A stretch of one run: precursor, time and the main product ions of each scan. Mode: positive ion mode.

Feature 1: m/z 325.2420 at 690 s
mz_array <- c(57.0745, 58.9944, 88.0807, 93.0693, 98.9617, 107.0477, 117.9634, 125.1374, 135.1207, 173.0967, 194.9528, 215.8929, 237.1108, 244.1673, 284.2919, 284.3010, 285.0995, 285.1104, 290.1999, 305.0711, 308.2224, 308.2367)
intensity_array <- c(401, 415, 568, 277, 346, 277, 346, 388, 540, 332, 277, 277, 499, 277, 339, 270, 914, 999, 346, 305, 291, 291)

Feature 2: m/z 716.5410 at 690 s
mz_array <- c(89.0611, 97.1009, 117.0919, 117.1011, 133.0845, 133.0946, 177.1055, 177.1123, 197.2359, 221.1445, 285.2760, 286.2759, 309.2017, 313.1544, 329.3011, 330.3059, 503.3089, 551.2032, 611.4822, 689.5010, 699.5312, 700.5303)
intensity_array <- c(210, 110, 248, 178, 999, 370, 220, 495, 116, 112, 291, 80, 201, 132, 414, 148, 89, 74, 275, 400, 561, 179)

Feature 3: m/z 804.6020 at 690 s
mz_array <- c(111.1134, 131.0747, 133.0879, 177.1076, 177.1183, 178.1205, 221.1305, 266.1674, 285.2783, 309.1922, 327.9864, 329.2941, 353.2195, 415.2852, 505.4211, 541.2744, 653.3282, 678.8132, 720.0780, 787.5825, 788.5852, 804.6111)
intensity_array <- c(36, 34, 124, 71, 143, 42, 37, 37, 164, 46, 49, 40, 89, 45, 43, 37, 40, 49, 49, 300, 58, 999)

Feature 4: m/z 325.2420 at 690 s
mz_array <- c(82.0760, 88.0801, 138.1370, 139.0762, 141.1350, 148.0872, 148.1307, 192.0523, 202.8605, 209.0694, 243.0762, 244.1789, 267.0467, 280.2149, 284.1942, 284.2959, 284.3055, 285.0941, 285.1120, 285.3308, 294.1425, 297.1787)
intensity_array <- c(200, 218, 176, 127, 333, 127, 152, 170, 152, 182, 242, 327, 139, 182, 206, 625, 999, 255, 285, 236, 164, 206)

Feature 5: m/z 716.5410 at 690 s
mz_array <- c(89.0606, 133.0870, 177.1103, 177.1232, 197.2276, 221.1394, 265.1708, 285.2814, 286.2784, 327.2065, 329.3171, 330.3196, 425.9528, 503.2851, 593.6795, 634.9622, 694.7734, 699.4996, 699.5328, 700.5236, 700.5569, 716.5330)
intensity_array <- c(494, 999, 329, 180, 99, 106, 118, 299, 156, 68, 154, 65, 73, 96, 70, 138, 64, 155, 328, 248, 144, 142)

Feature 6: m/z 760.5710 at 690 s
mz_array <- c(89.0599, 89.0661, 133.0655, 133.0827, 133.0889, 139.1466, 177.1147, 221.1451, 265.8795, 266.1696, 285.2812, 329.3048, 353.2144, 353.2296, 373.3400, 547.3289, 567.4478, 582.8677, 656.5029, 726.1539, 743.5626, 744.5544)
intensity_array <- c(426, 345, 123, 323, 475, 99, 999, 235, 155, 127, 317, 623, 99, 180, 197, 296, 95, 99, 102, 99, 729, 239)

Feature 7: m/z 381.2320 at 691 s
mz_array <- c(106.9688, 128.0730, 136.0479, 138.9085, 155.0318, 170.1595, 179.0355, 199.0619, 205.0888, 217.1947, 224.0425, 254.8968, 257.0810, 282.1546, 282.1884, 308.1196, 339.2675, 340.2536, 341.2123, 341.2557, 364.3549, 381.2297)
intensity_array <- c(278, 999, 291, 278, 278, 291, 555, 278, 389, 486, 624, 278, 375, 333, 666, 291, 305, 291, 344, 291, 333, 305)

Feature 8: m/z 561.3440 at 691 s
mz_array <- c(182.0670, 216.1290, 233.1800, 264.2072, 281.2956, 281.3087, 301.1761, 394.1900, 415.2068, 459.2050, 460.9315, 474.3007, 488.8481, 496.8397, 505.3265, 508.3907, 516.1174, 525.3538, 525.8501, 525.8649, 541.8370, 545.4893)
intensity_array <- c(119, 114, 114, 257, 171, 400, 128, 219, 128, 157, 109, 133, 109, 119, 171, 109, 304, 999, 186, 228, 124, 109)

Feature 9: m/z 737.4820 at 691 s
mz_array <- c(218.9223, 256.1637, 449.1089, 459.0070, 471.9875, 510.9525, 519.7638, 537.9808, 549.2429, 582.7057, 620.4039, 646.8811, 652.1516, 658.5870, 679.4305, 693.4297, 696.9576, 698.3776, 720.4123, 720.8398, 725.1953, 737.4930)
intensity_array <- c(11, 15, 10, 10, 17, 9, 10, 9, 13, 13, 9, 10, 12, 13, 9, 16, 10, 9, 13, 10, 9, 999)

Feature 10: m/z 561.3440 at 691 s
mz_array <- c(159.1421, 205.0865, 247.9426, 255.1334, 282.2707, 292.2064, 313.2150, 343.6581, 394.2696, 409.3304, 416.1991, 417.1199, 438.7866, 477.1573, 480.2756, 498.7570, 499.3785, 521.3178, 525.3503, 526.8432, 538.9862, 539.3485)
intensity_array <- c(207, 198, 207, 172, 267, 207, 258, 267, 448, 422, 284, 284, 258, 181, 258, 336, 189, 181, 999, 172, 215, 224)

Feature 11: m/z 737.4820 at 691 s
mz_array <- c(80.9542, 158.9696, 325.1182, 431.2442, 540.2231, 548.8030, 587.2559, 595.2083, 621.2892, 636.3689, 658.1918, 666.3915, 674.3042, 677.4882, 684.3021, 696.4957, 700.3819, 702.2636, 709.4470, 717.2495, 724.9113, 737.4854)
intensity_array <- c(30, 19, 24, 19, 18, 42, 25, 26, 22, 27, 31, 21, 20, 33, 19, 27, 18, 22, 24, 23, 28, 999)

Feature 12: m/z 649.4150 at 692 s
mz_array <- c(123.1102, 133.9729, 208.1362, 273.8600, 288.1951, 305.1010, 307.0503, 365.1681, 407.9153, 419.1828, 477.1975, 496.9756, 527.9534, 534.2247, 541.0795, 552.2720, 576.1389, 578.2695, 585.7851, 586.4802, 621.3394, 642.8051)
intensity_array <- c(230, 321, 241, 275, 344, 287, 574, 241, 310, 356, 241, 230, 999, 241, 298, 241, 264, 275, 310, 436, 459, 275)

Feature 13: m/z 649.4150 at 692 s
mz_array <- c(89.0610, 164.1156, 177.1131, 184.0625, 199.0585, 253.1026, 362.1155, 381.2566, 404.1720, 410.2661, 417.1954, 430.2816, 452.2894, 489.2916, 536.7754, 539.3454, 546.3627, 557.0378, 570.8664, 605.3992, 633.0715, 633.1099)
intensity_array <- c(446, 446, 375, 642, 428, 392, 589, 464, 357, 999, 589, 464, 570, 410, 838, 446, 375, 375, 446, 428, 446, 713)

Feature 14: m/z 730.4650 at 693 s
mz_array <- c(83.0835, 147.1024, 175.1337, 205.1393, 233.1753, 259.1610, 261.0584, 407.2399, 437.1645, 457.2928, 465.3744, 541.2869, 589.5199, 590.9969, 615.1712, 616.9353, 622.4467, 672.9772, 683.8984, 685.4078, 696.1469, 717.2149)
intensity_array <- c(477, 430, 969, 292, 292, 307, 384, 430, 323, 338, 323, 307, 999, 307, 338, 384, 369, 430, 338, 307, 600, 369)

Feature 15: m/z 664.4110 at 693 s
mz_array <- c(193.1276, 263.8239, 274.1825, 279.0981, 338.3040, 339.2717, 343.2060, 449.9048, 460.2928, 470.0647, 499.2360, 519.2988, 535.2307, 540.2018, 542.3423, 573.3343, 593.8870, 609.4111, 620.2907, 636.7336, 656.3776, 664.4166)
intensity_array <- c(98, 92, 66, 75, 108, 108, 92, 105, 108, 69, 82, 75, 131, 85, 138, 79, 190, 75, 164, 79, 85, 999)

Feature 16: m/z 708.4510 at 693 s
mz_array <- c(115.0832, 171.1078, 313.2657, 315.1931, 452.3680, 452.9734, 476.8329, 484.3306, 486.2192, 512.9949, 563.5400, 578.3750, 609.5284, 624.3967, 634.2454, 635.7237, 646.4193, 651.2271, 663.8827, 685.9659, 699.5345)
intensity_array <- c(571, 381, 285, 999, 285, 317, 285, 333, 317, 381, 285, 555, 317, 444, 523, 317, 317, 365, 476, 301, 285)

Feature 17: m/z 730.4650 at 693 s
mz_array <- c(71.0833, 83.0881, 117.0910, 125.1371, 134.0798, 136.0504, 169.1903, 173.1573, 236.1631, 301.2763, 325.1171, 405.0465, 454.0777, 493.0803, 555.3052, 573.1837, 574.8131, 586.2682, 665.3492, 708.3936, 711.0783, 714.5390)
intensity_array <- c(473, 368, 683, 351, 368, 386, 403, 386, 789, 473, 403, 420, 491, 420, 403, 754, 438, 718, 999, 683, 438, 578)

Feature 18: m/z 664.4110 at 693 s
mz_array <- c(89.0699, 240.8672, 250.9037, 252.1576, 296.1333, 303.1922, 308.2635, 315.1482, 349.1584, 434.4620, 451.2164, 475.2247, 564.9778, 579.2944, 587.1556, 589.2733, 597.0008, 607.2751, 609.0593, 625.2355, 645.7427, 664.4023)
intensity_array <- c(595, 192, 484, 434, 232, 303, 252, 202, 232, 212, 202, 586, 202, 232, 444, 232, 475, 353, 252, 262, 222, 999)

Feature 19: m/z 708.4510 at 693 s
mz_array <- c(89.0565, 103.0768, 113.1100, 187.1050, 247.0923, 247.1616, 281.2401, 286.0861, 358.0775, 420.1900, 484.1954, 492.3596, 544.1287, 568.4636, 582.9207, 589.4221, 599.0422, 619.4200, 625.4921, 650.2472, 656.4401, 687.7733)
intensity_array <- c(650, 464, 464, 511, 836, 464, 464, 697, 674, 464, 534, 464, 488, 581, 999, 488, 511, 650, 581, 674, 581, 883)

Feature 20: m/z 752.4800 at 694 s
mz_array <- c(89.0544, 117.0902, 137.1120, 175.1297, 215.2285, 226.9538, 261.1364, 309.1512, 365.8748, 399.1299, 399.2866, 441.2721, 468.2402, 470.8529, 493.3369, 578.9073, 620.3455, 645.0612, 716.7764, 735.2355, 752.4875)
intensity_array <- c(19, 19, 26, 19, 32, 23, 19, 20, 18, 18, 25, 23, 15, 20, 22, 15, 28, 19, 25, 16, 999)

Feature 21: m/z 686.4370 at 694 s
mz_array <- c(89.0563, 117.0896, 192.0606, 213.2303, 227.1420, 244.2426, 254.1429, 257.2620, 289.7251, 362.7878, 369.0595, 409.3286, 488.2320, 511.3311, 515.7791, 526.6390, 563.8060, 571.3030, 605.8145, 640.7585, 659.4566, 664.3863)
intensity_array <- c(350, 366, 416, 433, 583, 350, 450, 549, 500, 366, 450, 383, 383, 549, 400, 400, 416, 999, 366, 366, 433, 516)

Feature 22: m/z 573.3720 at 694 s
mz_array <- c(147.0798, 156.0492, 163.1145, 236.1522, 279.0889, 293.1733, 346.8113, 355.3309, 365.1557, 381.3166, 400.2705, 409.7678, 427.3246, 446.2421, 448.1858, 467.7919, 471.3052, 515.3762, 534.8389, 538.6639, 553.5831, 558.9790)
intensity_array <- c(428, 428, 999, 408, 387, 652, 489, 489, 754, 510, 408, 469, 408, 408, 530, 428, 408, 408, 510, 816, 408, 428)

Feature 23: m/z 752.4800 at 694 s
mz_array <- c(125.0948, 159.1339, 163.9974, 376.2737, 441.2265, 447.0039, 506.3166, 542.1162, 587.7047, 637.0253, 650.3133, 655.4315, 695.1949, 710.6244, 711.5223, 713.0001, 729.4506, 734.1545, 734.5541, 738.0428, 740.4191, 752.4865)
intensity_array <- c(17, 11, 13, 16, 12, 12, 17, 12, 17, 17, 13, 11, 15, 16, 18, 13, 24, 12, 14, 26, 15, 999)

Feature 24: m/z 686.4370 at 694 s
mz_array <- c(71.0951, 137.1163, 176.1451, 206.0204, 257.2504, 266.1790, 267.1867, 284.2763, 349.8622, 367.0307, 368.2518, 406.2733, 420.3098, 436.7063, 444.8437, 493.2423, 507.6197, 568.9658, 576.6320, 610.0406, 614.0367, 668.3857)
intensity_array <- c(544, 620, 266, 266, 999, 291, 620, 291, 278, 657, 303, 417, 329, 278, 784, 278, 303, 670, 455, 278, 329, 316)

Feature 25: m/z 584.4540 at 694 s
mz_array <- c(133.0883, 134.0895, 174.0419, 177.1162, 189.0794, 237.1638, 242.2212, 268.7795, 311.9237, 314.1978, 327.2098, 341.1222, 342.2000, 362.1250, 371.2293, 374.2342, 473.3223, 510.4593, 539.2806, 554.3472, 563.3633, 582.4131)
intensity_array <- c(999, 329, 341, 581, 847, 910, 455, 316, 265, 303, 443, 291, 417, 341, 303, 316, 367, 417, 316, 354, 367, 683)

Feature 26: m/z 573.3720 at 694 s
mz_array <- c(158.9604, 254.0431, 276.1891, 334.3027, 353.1258, 368.1542, 373.3527, 414.1536, 421.1701, 429.2183, 435.2501, 444.2735, 483.2406, 490.2428, 504.2925, 507.2267, 516.4552, 531.4838, 533.3242, 534.3271, 536.4670, 557.2926)
intensity_array <- c(779, 399, 500, 579, 519, 399, 979, 619, 399, 420, 420, 999, 399, 619, 479, 399, 500, 459, 500, 979, 399, 399)

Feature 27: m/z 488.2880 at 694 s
mz_array <- c(138.0513, 163.0359, 170.9200, 183.0341, 217.0800, 218.0873, 247.0871, 275.1779, 313.9383, 323.1181, 394.1817, 406.3343, 407.1108, 408.1334, 416.1947, 426.3367, 441.1749, 443.0780, 458.2937, 458.7862, 470.3693, 475.9732)
intensity_array <- c(322, 580, 677, 338, 355, 999, 290, 677, 306, 467, 322, 306, 322, 371, 387, 387, 306, 355, 935, 338, 338, 516)

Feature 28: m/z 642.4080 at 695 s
mz_array <- c(169.2013, 175.1361, 208.1385, 283.1755, 302.0908, 314.1850, 316.6982, 356.9382, 421.1081, 438.9009, 447.3561, 512.3013, 528.9128, 544.0989, 551.2394, 558.5709, 567.2970, 601.3259, 611.3878, 620.8489, 621.4356, 631.4424)
intensity_array <- c(305, 610, 305, 203, 203, 287, 315, 213, 324, 231, 287, 231, 213, 352, 259, 268, 203, 287, 999, 203, 222, 222)

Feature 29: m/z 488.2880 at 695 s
mz_array <- c(97.1063, 143.0398, 143.9942, 165.1325, 192.0574, 232.1413, 235.0812, 242.9786, 270.1334, 271.1545, 272.1280, 278.8934, 348.2175, 364.1366, 372.3196, 376.1778, 417.1957, 427.2571, 428.4398, 448.3083, 464.2773, 471.1765)
intensity_array <- c(999, 526, 815, 605, 763, 710, 657, 631, 631, 999, 947, 657, 579, 710, 920, 631, 710, 657, 947, 579, 552, 631)

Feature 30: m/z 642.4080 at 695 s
mz_array <- c(131.1121, 133.0912, 147.1219, 255.1556, 257.2490, 273.1183, 296.2188, 301.0732, 301.2761, 320.2583, 341.1977, 373.7820, 378.2878, 415.0791, 433.3349, 469.2670, 487.8461, 499.7013, 509.2172, 551.3112, 585.2924, 633.8430)
intensity_array <- c(720, 409, 360, 393, 327, 540, 327, 311, 639, 344, 311, 393, 311, 311, 327, 360, 344, 376, 327, 999, 639, 327)

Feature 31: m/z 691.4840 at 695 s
mz_array <- c(161.1247, 184.0677, 232.1222, 243.0967, 281.0498, 328.0548, 377.0254, 381.1004, 383.1376, 397.1362, 412.2028, 418.2991, 429.2979, 545.7797, 551.5020, 552.1769, 595.3866, 626.9943, 631.3281, 659.7736, 668.9202, 674.3753)
intensity_array <- c(500, 500, 545, 636, 522, 999, 545, 454, 726, 522, 681, 522, 772, 590, 454, 454, 568, 840, 522, 659, 454, 454)

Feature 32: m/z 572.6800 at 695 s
mz_array <- c(133.0886, 135.0869, 255.1087, 259.1841, 325.2097, 343.0047, 364.2558, 381.8989, 430.2279, 469.1857, 475.4705, 484.3403, 514.3211, 517.7173, 532.2215, 532.2942, 533.2195, 534.0023, 534.3270, 534.3676, 566.6970, 572.6825)
intensity_array <- c(74, 126, 97, 93, 200, 104, 74, 82, 85, 74, 93, 82, 89, 82, 78, 111, 78, 442, 97, 152, 89, 999)

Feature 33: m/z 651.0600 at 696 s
mz_array <- c(59.0476, 90.9402, 149.1220, 202.0797, 213.1026, 231.1658, 233.1889, 245.0704, 252.2021, 333.2084, 353.9333, 359.2200, 387.0122, 447.9185, 463.1906, 491.6918, 542.2696, 565.3071, 574.4339, 605.3537, 608.4434, 643.7094)
intensity_array <- c(428, 408, 408, 408, 408, 408, 989, 428, 673, 489, 428, 510, 652, 734, 428, 428, 999, 673, 448, 530, 714, 489)

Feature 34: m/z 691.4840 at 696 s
mz_array <- c(107.0901, 117.0885, 180.8970, 216.1310, 249.1045, 259.2098, 261.1279, 262.9312, 313.1939, 319.2375, 329.2361, 408.2861, 430.9891, 481.0515, 551.5003, 563.8559, 575.2803, 596.9543, 603.3093, 641.8876, 650.3892)
intensity_array <- c(307, 369, 277, 353, 277, 400, 307, 277, 369, 277, 277, 323, 292, 307, 753, 353, 692, 307, 999, 307, 307)

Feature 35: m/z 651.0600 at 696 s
mz_array <- c(118.0938, 133.0808, 133.0892, 157.1044, 175.1391, 177.1142, 233.1824, 247.8658, 251.0401, 322.9604, 364.2294, 455.4238, 463.2993, 499.1071, 515.3563, 519.3406, 529.7363, 553.4180, 564.0038, 638.4346, 641.4215, 643.3652)
intensity_array <- c(282, 320, 449, 358, 295, 320, 371, 333, 320, 461, 358, 410, 346, 423, 666, 832, 999, 423, 397, 384, 640, 295)

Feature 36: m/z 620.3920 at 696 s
mz_array <- c(89.0587, 146.1109, 159.1138, 186.0888, 233.1923, 245.1633, 254.2577, 305.1385, 318.7838, 404.2034, 421.8398, 423.1202, 444.0324, 517.2882, 551.2902, 551.3541, 566.4733, 580.2520, 585.2671, 586.3019, 594.6657, 597.3951)
intensity_array <- c(252, 336, 294, 221, 999, 273, 221, 410, 294, 273, 231, 294, 252, 305, 252, 242, 273, 284, 242, 305, 221, 263)

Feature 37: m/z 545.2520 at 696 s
mz_array <- c(135.1230, 143.0068, 246.1048, 425.3182, 437.2590, 451.3795, 463.2105, 463.2289, 502.3289, 503.3212, 504.2863, 504.3107, 505.1979, 505.3353, 505.3499, 511.1126, 518.3503, 527.3108)
intensity_array <- c(468, 260, 468, 479, 510, 270, 999, 385, 250, 312, 260, 978, 250, 410, 302, 281, 406, 291)

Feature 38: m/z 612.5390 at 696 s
mz_array <- c(133.0804, 159.1452, 181.1289, 189.1536, 227.2074, 249.0913, 255.2335, 256.2380, 277.1942, 283.2594, 283.2719, 289.0312, 432.7297, 462.1448, 497.2755, 498.2310, 511.8293, 545.2656, 546.3022, 572.3292, 594.1787, 603.8491)
intensity_array <- c(37, 37, 61, 37, 70, 36, 999, 102, 37, 502, 433, 32, 32, 48, 33, 74, 37, 113, 37, 48, 75, 37)

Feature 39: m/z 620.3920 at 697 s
mz_array <- c(87.0488, 89.0594, 117.0926, 155.0682, 176.1410, 186.1238, 188.1029, 236.1691, 273.1338, 281.0365, 327.1789, 351.1185, 371.1589, 389.2659, 394.2318, 464.8043, 487.8822, 512.9565, 562.9689, 577.6384, 579.3220, 593.9434)
intensity_array <- c(292, 304, 317, 390, 292, 694, 317, 414, 292, 463, 438, 268, 280, 280, 317, 317, 256, 999, 280, 402, 402, 341)

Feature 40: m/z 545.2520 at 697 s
mz_array <- c(142.9383, 176.0517, 180.1143, 242.9426, 325.2464, 343.0796, 426.3304, 503.2985, 503.3266, 504.2942, 504.3487, 528.4136)
intensity_array <- c(782, 717, 717, 760, 782, 630, 652, 999, 955, 912, 717, 717)

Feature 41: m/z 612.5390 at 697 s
mz_array <- c(177.1084, 255.2268, 255.2373, 256.2313, 273.2797, 283.2472, 283.2628, 311.2931, 337.1261, 409.7415, 415.2297, 415.2601, 531.2813, 534.9852, 542.4790, 545.2761, 545.3377, 546.2639, 546.2837, 546.3120, 566.2462, 572.2753)
intensity_array <- c(51, 422, 600, 176, 63, 199, 999, 65, 63, 69, 55, 87, 69, 71, 51, 71, 79, 57, 61, 138, 87, 81)

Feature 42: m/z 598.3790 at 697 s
mz_array <- c(59.0529, 59.0566, 64.9784, 117.0611, 117.0871, 175.0876, 175.1324, 220.1632, 243.2332, 270.2336, 274.1526, 287.0168, 331.2877, 358.8494, 409.3271, 547.7601, 553.3343, 553.4011, 558.3891, 577.1520, 581.4646, 585.5540)
intensity_array <- c(441, 968, 410, 446, 803, 410, 500, 482, 482, 428, 999, 446, 500, 446, 803, 874, 946, 410, 410, 500, 428, 410)

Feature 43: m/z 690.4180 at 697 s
mz_array <- c(100.1123, 147.1003, 193.0873, 223.8937, 232.1393, 254.9584, 259.1469, 273.1414, 276.2609, 291.0930, 304.9659, 404.3911, 434.1379, 491.0987, 535.3404, 549.4825, 563.2412, 567.3835, 647.3808, 661.2725, 667.4602, 673.0563)
intensity_array <- c(396, 490, 509, 490, 434, 698, 453, 490, 453, 585, 434, 490, 434, 415, 509, 735, 999, 509, 415, 849, 415, 471)

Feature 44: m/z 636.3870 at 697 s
mz_array <- c(190.9524, 191.0684, 204.1573, 236.1322, 273.1094, 299.7044, 315.1844, 333.1499, 345.1926, 358.3470, 373.1353, 380.4085, 443.3191, 451.1697, 482.3575, 533.6629, 554.9634, 591.2979, 596.8455, 609.3909, 619.4406, 620.1115)
intensity_array <- c(523, 365, 381, 396, 460, 333, 412, 412, 349, 523, 381, 999, 856, 396, 333, 381, 333, 920, 412, 492, 492, 412)

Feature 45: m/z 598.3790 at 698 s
mz_array <- c(59.0503, 71.0770, 81.0718, 88.0465, 89.0583, 113.1379, 117.0939, 131.0735, 152.1044, 173.1438, 175.1337, 175.1405, 218.1714, 304.0806, 309.0239, 420.8927, 525.3404, 533.7159, 563.8146, 581.4106, 582.3643, 587.0245)
intensity_array <- c(191, 234, 287, 243, 252, 200, 999, 208, 217, 269, 291, 274, 200, 261, 208, 400, 261, 269, 504, 330, 261, 208)

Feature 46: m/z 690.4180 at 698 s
mz_array <- c(95.9964, 175.1352, 179.1101, 207.1260, 339.2255, 355.2265, 355.3155, 402.1931, 405.3287, 409.2836, 413.2626, 421.2023, 465.3369, 480.3366, 501.3491, 501.8275, 529.4291, 574.3094, 579.7082, 655.3807, 679.4873, 690.4279)
intensity_array <- c(20, 19, 12, 12, 13, 21, 19, 12, 16, 25, 14, 21, 43, 16, 13, 26, 16, 20, 17, 20, 21, 999)

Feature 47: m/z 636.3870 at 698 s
mz_array <- c(117.0868, 146.1181, 245.0052, 254.0924, 263.0958, 301.1978, 335.1614, 336.0022, 351.2440, 369.2616, 389.1206, 402.2443, 410.2907, 449.2899, 453.7947, 482.3622, 503.3120, 537.1553, 554.2477, 575.3994, 593.3613, 622.3111)
intensity_array <- c(512, 460, 434, 276, 368, 512, 276, 486, 276, 578, 302, 263, 263, 263, 999, 328, 289, 263, 315, 276, 328, 276)

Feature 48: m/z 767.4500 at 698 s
mz_array <- c(279.0588, 303.0072, 432.3084, 502.4291, 509.3683, 512.1942, 533.3175, 538.2852, 551.4395, 569.9728, 577.1100, 614.9420, 647.3864, 666.8826, 676.9761, 685.2089, 696.9602, 710.0956, 725.5180, 741.7977, 767.4543)
intensity_array <- c(8, 9, 6, 8, 7, 6, 10, 8, 8, 6, 7, 7, 6, 6, 16, 7, 10, 7, 7, 10, 999)

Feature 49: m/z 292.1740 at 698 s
mz_array <- c(152.1160, 153.0641, 165.0926, 169.9169, 175.0140, 180.1036, 193.0907, 205.1055, 208.0373, 209.1292, 221.1211, 222.1332, 223.1460, 235.1382, 236.1416, 249.1428, 250.1663, 263.1628, 263.1753, 264.1813, 275.1312, 277.1479)
intensity_array <- c(294, 329, 317, 306, 294, 341, 294, 470, 353, 552, 999, 294, 341, 646, 482, 329, 494, 314, 520, 317, 317, 482)

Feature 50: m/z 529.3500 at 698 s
mz_array <- c(103.0111, 111.1152, 113.1118, 144.9265, 163.1153, 183.9090, 231.0788, 235.2001, 247.0388, 276.1448, 310.2132, 330.3141, 386.1784, 425.2785, 437.1581, 457.2316, 460.1552, 471.3200, 471.3689, 488.1053, 488.2981, 490.3174)
intensity_array <- c(416, 791, 416, 500, 645, 500, 707, 479, 437, 520, 437, 458, 437, 541, 520, 500, 999, 520, 811, 479, 541, 500)

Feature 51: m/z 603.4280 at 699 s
mz_array <- c(98.9844, 216.9319, 227.1654, 231.1366, 270.9501, 277.2036, 334.3643, 348.1564, 370.2703, 389.0356, 397.1486, 419.0276, 464.1848, 471.8451, 513.3173, 518.3314, 519.3050, 521.3923, 557.3218, 558.3696, 562.3525, 578.5101)
intensity_array <- c(229, 416, 208, 218, 239, 250, 437, 343, 270, 218, 218, 218, 250, 270, 291, 291, 218, 229, 437, 281, 426, 999)

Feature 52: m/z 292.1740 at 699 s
mz_array <- c(85.0681, 97.1006, 153.0724, 164.9930, 183.1093, 188.1568, 194.0890, 209.0807, 221.1192, 222.1318, 222.1442, 235.1367, 249.1556, 251.0474, 251.1054, 263.1651, 264.1330, 265.1711, 277.0929, 278.0950, 278.1930, 292.1724)
intensity_array <- c(484, 361, 223, 200, 230, 215, 269, 192, 860, 529, 606, 365, 376, 215, 322, 207, 184, 207, 405, 330, 376, 999)

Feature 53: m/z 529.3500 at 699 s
mz_array <- c(89.0647, 95.0875, 173.0755, 175.1323, 189.1331, 213.0238, 215.1252, 248.1662, 266.1127, 267.1149, 269.0277, 269.8935, 290.1651, 303.1424, 329.2037, 334.2203, 353.3908, 387.2983, 469.9685, 483.3049, 488.3017, 529.3561)
intensity_array <- c(109, 57, 47, 67, 50, 47, 47, 47, 59, 59, 59, 59, 57, 52, 55, 57, 47, 47, 78, 62, 62, 999)

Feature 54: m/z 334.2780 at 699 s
mz_array <- c(67.0510, 67.0572, 72.0805, 79.0576, 81.0689, 93.0695, 95.0870, 107.0911, 109.1030, 121.1041, 123.1133, 131.0816, 159.1182, 161.1368, 163.1479, 175.1566, 189.1608, 237.1310, 242.1156, 300.2761, 317.2086, 317.2940)
intensity_array <- c(138, 294, 160, 163, 560, 266, 999, 240, 624, 624, 166, 150, 192, 218, 171, 134, 141, 147, 182, 218, 141, 141)

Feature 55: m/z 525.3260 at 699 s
mz_array <- c(113.0289, 133.0860, 138.0634, 149.0955, 156.1467, 177.1276, 200.0750, 210.1443, 226.1304, 238.1093, 245.1049, 283.1805, 283.2669, 327.2032, 343.1316, 367.1934, 375.3245, 420.2071, 440.2815, 474.8139, 475.2984, 484.3466)
intensity_array <- c(417, 999, 329, 274, 307, 296, 340, 231, 329, 242, 362, 252, 220, 582, 231, 242, 242, 264, 384, 505, 286, 318)

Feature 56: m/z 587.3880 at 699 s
mz_array <- c(64.9827, 111.1161, 117.0884, 162.9455, 174.0361, 177.1131, 272.1372, 273.1638, 278.1762, 325.9995, 334.2631, 353.3062, 369.1623, 457.7327, 474.3326, 487.3034, 499.2486, 510.2350, 520.1422, 531.3243, 570.4265, 587.3893)
intensity_array <- c(649, 220, 253, 275, 330, 253, 286, 264, 264, 385, 231, 253, 275, 220, 231, 264, 231, 242, 264, 264, 264, 999)

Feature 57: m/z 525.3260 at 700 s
mz_array <- c(89.0567, 133.0794, 133.0867, 142.9696, 145.0472, 177.1088, 183.0696, 219.1661, 239.0770, 265.0027, 327.2113, 335.2060, 355.0100, 356.2503, 427.2096, 430.8700, 434.1922, 479.2027, 484.3325, 485.3531, 508.3497, 516.5906)
intensity_array <- c(322, 322, 483, 322, 371, 403, 322, 322, 403, 322, 532, 467, 999, 371, 322, 612, 371, 387, 354, 419, 322, 532)

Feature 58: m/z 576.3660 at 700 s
mz_array <- c(59.0467, 59.0506, 74.0936, 117.0926, 118.0926, 181.9433, 235.0547, 238.0946, 249.1638, 317.1855, 347.1664, 398.7239, 450.8470, 463.0730, 479.2777, 517.3810, 523.9305, 530.4287, 534.2419, 536.2648, 558.3734)
intensity_array <- c(707, 573, 562, 780, 656, 593, 562, 562, 937, 780, 624, 593, 624, 593, 968, 687, 999, 780, 624, 562, 780)

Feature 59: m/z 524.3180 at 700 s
mz_array <- c(71.0868, 223.0740, 283.1862, 305.8786, 306.3467, 316.9399, 331.2170, 340.9654, 351.1482, 352.1418, 357.1649, 357.1887, 358.9769, 362.2158, 378.2481, 422.2375, 441.7564, 442.8036, 463.3575, 472.4372, 474.2891, 494.1771)
intensity_array <- c(375, 500, 446, 357, 464, 660, 428, 589, 482, 339, 874, 357, 482, 464, 981, 410, 392, 375, 999, 357, 357, 357)

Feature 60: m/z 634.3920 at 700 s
mz_array <- c(101.0919, 117.0572, 131.0677, 147.1125, 194.0722, 231.0498, 246.0568, 253.1583, 287.1958, 317.1653, 404.2394, 414.7693, 506.1779, 518.3414, 525.3536, 561.2275, 594.9877, 604.2798, 607.3945)
intensity_array <- c(421, 703, 344, 734, 421, 375, 515, 718, 437, 375, 999, 359, 375, 890, 765, 406, 500, 390, 609)

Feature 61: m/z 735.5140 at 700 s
mz_array <- c(177.1158, 284.1021, 299.8232, 403.2061, 412.7894, 422.9060, 457.2918, 478.1872, 496.1608, 540.8624, 573.1837, 580.5198, 585.3032, 605.0813, 619.3175, 632.5469, 644.3632, 662.0931, 688.1884, 695.3734, 696.4194, 714.1082)
intensity_array <- c(138, 138, 97, 118, 122, 93, 97, 93, 97, 106, 102, 97, 93, 97, 97, 203, 333, 122, 102, 999, 130, 317)

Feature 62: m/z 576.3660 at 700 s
mz_array <- c(117.0897, 121.0649, 175.1342, 219.0626, 244.9660, 295.3171, 309.2254, 311.1846, 333.2661, 342.2748, 391.0019, 400.1141, 401.2568, 423.1300, 424.8782, 494.3191, 505.3466, 535.3162, 537.3046, 558.4532, 566.5390, 569.2130)
intensity_array <- c(477, 250, 284, 272, 284, 284, 295, 261, 295, 284, 227, 375, 352, 272, 409, 261, 272, 238, 272, 238, 261, 999)

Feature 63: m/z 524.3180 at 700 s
mz_array <- c(84.9624, 87.0456, 173.1533, 174.9451, 225.1255, 259.1335, 270.2010, 273.9939, 302.2542, 342.1898, 343.2289, 351.1693, 361.3058, 365.2737, 374.2239, 406.0466, 414.3257, 434.9904, 475.8107, 491.4915, 496.4472, 515.8348)
intensity_array <- c(489, 446, 425, 446, 531, 893, 446, 510, 510, 680, 766, 999, 510, 489, 489, 744, 425, 425, 531, 425, 510, 510)

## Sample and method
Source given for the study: cover crops
Preparation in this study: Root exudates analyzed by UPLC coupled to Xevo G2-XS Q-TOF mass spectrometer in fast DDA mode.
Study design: Root exudates of about 19 cover crop species were profiled by untapped LC-MS/MS in data-dependent acquisition mode. Each species has about three replicates, alongside pooled QC and blank samples. The design supports comparing exudate profiles between species.
Material: root exudate
Dataset: CoverCrop RootExudates LCMS/MS DDA
Accession: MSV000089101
